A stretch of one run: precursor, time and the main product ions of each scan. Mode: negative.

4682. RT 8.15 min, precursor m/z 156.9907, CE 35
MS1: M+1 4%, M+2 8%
{"mz_array": [59.0135],
 "intensity_array": [100.0]}

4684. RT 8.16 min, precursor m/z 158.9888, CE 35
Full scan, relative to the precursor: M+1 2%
{"mz_array": [59.0135,61.0176,60.0167],
 "intensity_array": [100.0,3.9,2.5]}

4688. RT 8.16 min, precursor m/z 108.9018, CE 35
{"mz_array": [93.1209,92.0726,65.8985,81.9355],
 "intensity_array": [100.0,96.0,88.8,84.7]}

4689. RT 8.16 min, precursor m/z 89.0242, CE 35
{"mz_array": [89.0239,79.5344,51.0702,60.2445,55.8033,65.3642,51.6405],
 "intensity_array": [100.0,31.6,29.1,29.0,28.9,27.6,27.5]}

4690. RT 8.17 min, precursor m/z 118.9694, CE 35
{"mz_array": [59.0135],
 "intensity_array": [100.0]}

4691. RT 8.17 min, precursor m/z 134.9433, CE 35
{"mz_array": [99.9252,59.0135],
 "intensity_array": [100.0,95.7]}

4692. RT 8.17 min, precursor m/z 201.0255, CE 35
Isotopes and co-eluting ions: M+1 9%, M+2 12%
{"mz_array": [59.0136,160.4723,164.7830,60.1884,54.7570,60.5728,64.8764,51.6338,159.7922,88.6250,50.3336,53.0030,56.6584,52.2152],
 "intensity_array": [100.0,18.6,18.4,16.7,16.6,16.3,16.3,16.0,16.0,15.9,15.7,15.6,15.5,13.6]}

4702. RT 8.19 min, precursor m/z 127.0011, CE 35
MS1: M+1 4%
{"mz_array": [59.0135,73.3035,70.9367,50.1006,107.8692,55.7224,72.3592,50.6006,59.8646],
 "intensity_array": [100.0,6.5,6.4,6.4,6.0,6.0,5.5,5.3,4.8]}

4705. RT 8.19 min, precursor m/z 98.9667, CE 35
{"mz_array": [59.0136,60.9926,58.4497,52.2824,82.5255,65.4151,87.9178,92.1344,51.7773],
 "intensity_array": [100.0,90.7,23.0,22.4,20.4,20.1,19.5,19.3,18.8]}

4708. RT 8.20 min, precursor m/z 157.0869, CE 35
{"mz_array": [59.0135],
 "intensity_array": [100.0]}

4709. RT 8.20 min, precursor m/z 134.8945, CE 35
{"mz_array": [59.0133,134.8943,107.0357],
 "intensity_array": [100.0,98.8,59.5]}

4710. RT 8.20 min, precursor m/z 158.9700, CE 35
{"mz_array": [59.0135,61.0176,60.0167],
 "intensity_array": [100.0,5.0,4.3]}

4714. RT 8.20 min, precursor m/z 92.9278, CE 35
{"mz_array": [65.0141,59.0133,64.0063,65.9983,69.1005],
 "intensity_array": [100.0,82.8,51.1,48.8,41.4]}

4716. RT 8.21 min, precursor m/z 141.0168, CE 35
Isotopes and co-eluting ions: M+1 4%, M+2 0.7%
{"mz_array": [59.0135],
 "intensity_array": [100.0]}

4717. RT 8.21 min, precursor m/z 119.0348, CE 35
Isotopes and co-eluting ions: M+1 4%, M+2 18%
{"mz_array": [59.0135],
 "intensity_array": [100.0]}

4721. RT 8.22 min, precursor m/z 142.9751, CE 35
{"mz_array": [59.0135,80.9164,60.0167,61.0176,60.9927,99.0058],
 "intensity_array": [100.0,4.1,3.3,2.8,2.7,2.3]}

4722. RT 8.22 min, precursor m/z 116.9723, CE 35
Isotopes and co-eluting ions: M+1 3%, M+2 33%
{"mz_array": [59.0134,99.9253,73.0290,75.0082],
 "intensity_array": [100.0,74.1,44.3,41.7]}

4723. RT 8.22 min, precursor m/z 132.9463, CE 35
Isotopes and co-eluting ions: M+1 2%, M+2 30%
{"mz_array": [71.0135,59.0135,115.0032,72.9927,78.9587],
 "intensity_array": [100.0,98.2,94.4,39.3,25.1]}

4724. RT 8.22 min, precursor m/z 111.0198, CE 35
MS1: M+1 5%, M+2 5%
{"mz_array": [111.0194,63.6098,80.1902,70.5455,59.2074,72.4390,53.4046,60.3242],
 "intensity_array": [100.0,71.5,67.2,65.8,63.0,62.4,61.7,59.3]}

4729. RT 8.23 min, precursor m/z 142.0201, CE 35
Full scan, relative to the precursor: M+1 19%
{"mz_array": [59.0135,60.0169,136.9140,92.9731,56.0589,76.9874],
 "intensity_array": [100.0,20.1,3.2,2.3,2.2,2.2]}

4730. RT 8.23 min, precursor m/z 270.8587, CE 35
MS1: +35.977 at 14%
{"mz_array": [59.0134,229.8114,51.0395,61.9640,77.0999],
 "intensity_array": [100.0,61.3,56.5,52.2,50.5]}

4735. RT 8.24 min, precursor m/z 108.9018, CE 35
{"mz_array": [100.5827,57.9151,52.8137,73.2090,60.0442,102.1603],
 "intensity_array": [100.0,96.6,92.8,91.3,89.3,87.0]}

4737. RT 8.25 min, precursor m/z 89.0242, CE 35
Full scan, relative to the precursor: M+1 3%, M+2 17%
{"mz_array": [89.0238,53.9039,55.9269,50.9681,56.0689],
 "intensity_array": [100.0,32.5,32.4,28.3,27.3]}

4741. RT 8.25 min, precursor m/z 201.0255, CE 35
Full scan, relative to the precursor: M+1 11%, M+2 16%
{"mz_array": [59.0135,59.9640,76.0472,61.0462,69.0943],
 "intensity_array": [100.0,12.4,12.2,12.0,10.8]}

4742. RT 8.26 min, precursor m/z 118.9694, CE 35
{"mz_array": [59.0135],
 "intensity_array": [100.0]}

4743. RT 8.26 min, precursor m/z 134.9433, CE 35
{"mz_array": [59.0135,95.0288,69.9061,76.9294,85.9072],
 "intensity_array": [100.0,53.2,51.9,50.6,45.4]}

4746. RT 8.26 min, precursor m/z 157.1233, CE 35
{"mz_array": [59.0135],
 "intensity_array": [100.0]}

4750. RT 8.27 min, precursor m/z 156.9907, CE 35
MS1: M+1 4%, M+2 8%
{"mz_array": [59.0135],
 "intensity_array": [100.0]}

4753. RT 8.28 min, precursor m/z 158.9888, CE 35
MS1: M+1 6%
{"mz_array": [59.0135,61.0176,60.0167],
 "intensity_array": [100.0,5.1,3.9]}

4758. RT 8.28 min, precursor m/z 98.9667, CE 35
{"mz_array": [59.0136,60.9926,63.0953,71.9339,76.0366],
 "intensity_array": [100.0,77.3,20.4,18.9,15.9]}

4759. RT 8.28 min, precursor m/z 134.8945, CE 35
{"mz_array": [134.8942,59.0134,99.9254,97.1174],
 "intensity_array": [100.0,52.8,43.4,34.7]}

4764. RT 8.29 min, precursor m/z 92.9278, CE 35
{"mz_array": [65.0140,59.0134,84.0221],
 "intensity_array": [100.0,67.3,36.2]}

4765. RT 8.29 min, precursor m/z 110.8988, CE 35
{"mz_array": [68.0584,79.5900],
 "intensity_array": [100.0,86.2]}

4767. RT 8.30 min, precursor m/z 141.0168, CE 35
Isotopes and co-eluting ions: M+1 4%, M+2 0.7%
{"mz_array": [59.0135],
 "intensity_array": [100.0]}

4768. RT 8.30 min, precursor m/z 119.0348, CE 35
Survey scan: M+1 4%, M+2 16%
{"mz_array": [59.0135],
 "intensity_array": [100.0]}

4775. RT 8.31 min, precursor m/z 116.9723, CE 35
{"mz_array": [59.0134,99.9253,63.0604,110.8635],
 "intensity_array": [100.0,42.9,31.2,31.2]}

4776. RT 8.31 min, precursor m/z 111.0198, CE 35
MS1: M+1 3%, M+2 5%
{"mz_array": [111.0195,56.8202,75.8219,59.1469,50.1882,57.9468,85.8990],
 "intensity_array": [100.0,44.8,42.1,39.1,38.8,38.3,37.8]}

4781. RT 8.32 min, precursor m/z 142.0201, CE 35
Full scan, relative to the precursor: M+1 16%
{"mz_array": [59.0135,60.0168,98.5300,124.9910,74.2030,134.6342,76.5128,83.2134,62.4031,80.5537],
 "intensity_array": [100.0,21.2,3.9,3.4,3.3,3.2,3.1,2.9,2.8,2.8]}

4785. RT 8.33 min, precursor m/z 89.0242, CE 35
{"mz_array": [89.0238,64.8936,54.2636,74.9970,52.4729,54.4132,72.6628],
 "intensity_array": [100.0,59.1,51.8,43.2,41.9,41.8,40.6]}

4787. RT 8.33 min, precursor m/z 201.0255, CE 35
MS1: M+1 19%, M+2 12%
{"mz_array": [59.0135,199.5234,95.1880,125.6476,195.2957,165.1826],
 "intensity_array": [100.0,16.7,13.6,11.8,11.7,11.3]}

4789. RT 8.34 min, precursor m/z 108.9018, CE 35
{"mz_array": [72.3016,99.1676,104.5517,50.2224,97.3016,101.8594,92.8154,60.7232,55.6392],
 "intensity_array": [100.0,86.1,83.7,77.1,76.4,75.7,75.1,71.9,71.2]}

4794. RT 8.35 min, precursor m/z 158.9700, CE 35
{"mz_array": [59.0135,61.0176,60.0167],
 "intensity_array": [100.0,5.5,4.4]}

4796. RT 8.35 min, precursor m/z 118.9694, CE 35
{"mz_array": [59.0135],
 "intensity_array": [100.0]}

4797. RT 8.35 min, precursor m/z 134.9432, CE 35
{"mz_array": [59.0133,99.9252,77.1148,132.7732],
 "intensity_array": [100.0,67.2,53.6,48.8]}

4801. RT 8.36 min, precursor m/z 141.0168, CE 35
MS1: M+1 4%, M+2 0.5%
{"mz_array": [59.0135],
 "intensity_array": [100.0]}

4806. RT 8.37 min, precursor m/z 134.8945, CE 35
{"mz_array": [134.8940,59.0134,99.9254,112.4001,55.7229,57.3000,73.8611,51.5241],
 "intensity_array": [100.0,72.9,39.5,30.8,29.4,28.1,26.5,26.0]}

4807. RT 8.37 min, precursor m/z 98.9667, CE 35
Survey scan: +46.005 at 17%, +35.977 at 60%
{"mz_array": [59.0134,60.9926,67.0979,67.1666,50.2026,74.4506,50.3235,63.4018,57.2078],
 "intensity_array": [100.0,95.8,23.1,22.7,21.9,21.6,20.7,20.7,20.7]}

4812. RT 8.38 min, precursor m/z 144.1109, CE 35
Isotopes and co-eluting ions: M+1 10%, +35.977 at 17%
{"mz_array": [61.9879,59.0134,82.8892,99.9256,55.9242],
 "intensity_array": [100.0,35.4,29.4,27.1,26.0]}

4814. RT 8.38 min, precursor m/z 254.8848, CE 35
{"mz_array": [59.0135,214.9720,167.1032,116.9715,216.8679,123.0498],
 "intensity_array": [100.0,2.8,2.6,2.6,2.5,2.2]}

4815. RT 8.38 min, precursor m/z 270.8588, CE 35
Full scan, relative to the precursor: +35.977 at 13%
{"mz_array": [59.0134,153.8716,120.1124,50.9525],
 "intensity_array": [100.0,80.9,80.1,75.8]}

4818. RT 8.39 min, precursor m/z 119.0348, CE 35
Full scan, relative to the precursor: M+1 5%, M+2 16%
{"mz_array": [59.0135],
 "intensity_array": [100.0]}

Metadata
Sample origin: Vibrio cholerae
Acquired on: Thermo Fusion Orbitrap
Sample: material: bacterial cells; method: hilic neg; strain: N16961 background; sample source: Bacterial origin; factor: mutanat
Title: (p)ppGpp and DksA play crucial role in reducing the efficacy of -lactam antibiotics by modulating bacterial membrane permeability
